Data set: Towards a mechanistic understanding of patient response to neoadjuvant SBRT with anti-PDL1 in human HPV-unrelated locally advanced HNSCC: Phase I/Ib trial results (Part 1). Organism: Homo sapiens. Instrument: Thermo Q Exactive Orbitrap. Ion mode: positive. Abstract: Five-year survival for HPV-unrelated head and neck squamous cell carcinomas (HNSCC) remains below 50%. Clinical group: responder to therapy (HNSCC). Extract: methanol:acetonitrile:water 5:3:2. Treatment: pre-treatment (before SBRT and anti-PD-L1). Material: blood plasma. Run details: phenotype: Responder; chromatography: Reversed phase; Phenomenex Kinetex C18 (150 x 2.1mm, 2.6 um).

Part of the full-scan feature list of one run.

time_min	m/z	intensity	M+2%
0.48	126.972	4.4e5	-
0.48	167.999	4.0e5	-
0.49	111.021	6.4e5	-
0.49	184.986	4.6e5	-
0.49	195.993	3.9e5	-
0.49	139.988	3.4e5	-
0.49	172.977	3.2e5	-
0.49	112.018	2.8e5	-
0.50	99.513	2.9e5	-
0.51	172.956	4.6e5	-
0.54	182.985	1.9e6	-
0.54	110.020	1.5e6	-
0.54	113.964	1.5e6	-
0.54	154.990	1.3e6	-
0.54	98.513	1.2e6	-
0.54	141.959	9.4e5	-
0.54	159.969	8.2e5	-
0.54	131.974	5.3e5	-
0.55	124.041	4.9e5	-
0.56	74.033	4.1e5	-
0.56	123.041	1.3e7	14
0.56	164.067	1.8e6	-
0.56	169.046	1.6e6	14
0.56	146.030	1.6e6	17
0.56	124.041	1.5e6	-
0.56	141.006	5.2e5	-
0.56	302.003	3.4e5	-
0.56	159.017	2.8e5	-
0.56	182.033	2.8e5	-
0.56	200.040	2.8e5	-
0.57	94.046	3.0e7	-
0.57	151.035	2.4e7	14
0.57	82.538	2.0e7	-
0.57	128.019	1.3e7	14
0.57	100.025	5.7e6	14
0.57	110.009	4.9e6	14
0.57	91.028	4.4e6	-
0.57	95.044	4.3e6	-
0.57	94.546	3.5e6	-
0.57	83.537	3.1e6	-
0.57	83.038	2.6e6	-
0.57	71.030	1.9e6	-
0.57	82.015	1.8e6	18
0.57	129.020	1.7e6	-
0.57	118.035	1.5e6	17
0.57	83.039	1.4e6	-
0.57	241.999	9.3e5	33
0.57	101.026	7.1e5	-
0.57	265.015	6.8e5	31
0.57	105.004	3.7e5	-
0.57	72.029	3.1e5	-
0.57	160.524	2.7e5	-
0.57	73.533	6.1e6	-
0.57	152.036	2.9e6	6
0.57	141.051	2.3e6	16
0.57	94.547	2.3e6	-
0.57	74.033	9.3e5	-
0.57	74.531	9.0e5	-
0.57	91.543	8.1e5	-
0.57	91.025	6.7e5	-
0.57	67.511	3.2e5	-
0.57	223.989	3.1e5	-
0.58	102.034	1.1e8	2
0.58	90.526	9.4e7	2
0.58	167.013	6.9e7	1
0.58	125.986	6.7e7	1
0.58	81.521	5.0e7	-
0.58	143.997	4.1e7	1
0.58	79.019	3.1e7	3
0.58	70.013	2.2e7	-
0.58	111.040	1.7e7	-
0.58	99.532	1.5e7	-
0.58	255.944	1.2e7	-
0.58	102.536	9.9e6	-
0.58	97.992	8.3e6	-
0.58	84.960	7.5e6	-
0.58	102.971	7.4e6	-
0.58	88.024	6.9e6	-
0.58	122.547	6.7e6	-
0.58	139.018	6.1e6	-
0.58	232.928	5.7e6	-
0.58	120.981	4.6e6	-
0.58	239.966	4.2e6	16
0.58	296.970	4.0e6	-
0.58	214.917	3.6e6	-
0.58	82.023	3.3e6	-
0.58	208.039	3.3e6	-
0.58	185.023	3.2e6	-
0.58	280.993	3.2e6	12
0.58	116.002	3.1e6	-
0.58	257.977	3.1e6	15
0.58	162.007	3.0e6	-
0.58	273.954	2.9e6	-
0.58	250.939	2.4e6	-
0.58	171.006	1.7e6	-
0.58	111.541	1.6e6	-
0.58	385.902	1.6e6	-
0.58	102.533	1.5e6	-
0.58	216.951	1.4e6	18
0.58	129.979	1.4e6	-
0.58	79.520	1.4e6	-
0.58	192.062	1.3e6	-
0.58	100.033	1.2e6	-
0.58	234.961	1.1e6	-
0.58	70.515	1.0e6	-
0.58	104.524	1.0e6	-
0.58	83.518	1.0e6	-
0.58	147.990	9.2e5	-
0.58	171.992	8.7e5	-
0.58	344.875	8.3e5	-
0.58	299.970	7.3e5	-
0.58	72.010	6.7e5	-
0.58	93.016	6.7e5	-
0.58	362.886	6.3e5	-
0.58	369.924	5.9e5	-
0.58	474.833	5.9e5	-
0.58	212.978	5.6e5	-
0.58	91.525	5.5e5	-
0.58	211.039	5.2e5	-
0.58	82.020	5.0e5	-
0.58	115.029	5.0e5	-
0.58	168.010	4.8e5	-
0.58	126.537	4.8e5	-
0.58	109.042	4.7e5	-
0.58	259.937	4.5e5	-
0.58	168.513	4.4e5	-
0.58	95.546	4.4e5	-
0.58	106.024	4.3e5	-
0.58	258.944	4.3e5	-
0.58	198.940	4.2e5	-
0.58	276.954	4.2e5	-
0.58	111.537	4.1e5	-
0.58	174.991	4.0e5	-
0.58	216.018	4.0e5	-
0.58	458.856	4.0e5	-
0.58	213.018	4.0e5	-
0.58	113.036	3.9e5	-
0.58	170.012	3.8e5	-
0.58	146.499	3.8e5	-
0.58	97.534	3.7e5	-
0.58	157.005	3.7e5	-
0.58	188.023	3.6e5	-
0.58	74.034	3.6e5	-
0.58	88.526	3.5e5	-
0.58	186.019	3.4e5	-
0.58	147.516	3.4e5	-
0.58	286.942	3.4e5	-
0.58	181.028	3.3e5	-
0.58	140.002	3.3e5	-
0.58	147.999	3.2e5	-
0.58	155.505	3.2e5	-
0.58	101.528	3.2e5	-
0.58	201.470	3.0e5	-
0.58	104.532	3.0e5	-
0.58	346.908	2.9e5	-
0.58	388.901	2.8e5	-
0.58	233.492	2.8e5	-
0.58	245.915	2.8e5	-
0.58	266.927	2.8e5	-
0.58	130.965	2.7e5	-
0.58	263.926	2.7e5	-
0.58	147.113	1.9e6	-
0.58	282.905	1.2e6	-
0.58	130.086	1.1e6	-
0.58	116.071	6.9e5	-
0.58	323.931	4.5e5	-
0.58	412.863	3.7e5	-
0.59	193.974	1.2e6	-
0.59	152.947	1.1e6	-
0.59	350.892	9.4e5	-
0.59	418.879	7.0e5	-
0.59	133.097	4.5e5	-
0.59	486.867	4.1e5	-
0.59	334.915	3.0e5	-
0.59	402.902	2.6e5	-
0.60	288.922	4.2e6	-
0.60	220.934	3.2e6	-
0.60	170.958	5.8e5	-
0.60	204.957	5.3e5	-
0.60	236.908	3.1e5	-
0.60	554.854	3.1e5	-
0.60	304.896	1.9e6	-
0.60	156.077	1.3e6	-
0.60	424.896	1.3e6	-
0.60	356.909	1.3e6	-
0.60	492.884	9.1e5	-
0.60	440.870	8.9e5	-
0.60	272.944	6.8e5	-
0.60	560.871	6.6e5	-
0.60	372.883	6.6e5	-
0.60	628.858	6.0e5	-
0.60	508.858	5.4e5	-
0.60	576.845	4.9e5	-
0.60	696.846	4.6e5	-
0.60	644.832	4.5e5	-
0.60	712.819	4.4e5	-
0.60	320.870	4.3e5	-
0.60	408.919	3.3e5	-
0.60	780.807	3.2e5	-
0.60	241.104	3.1e5	-
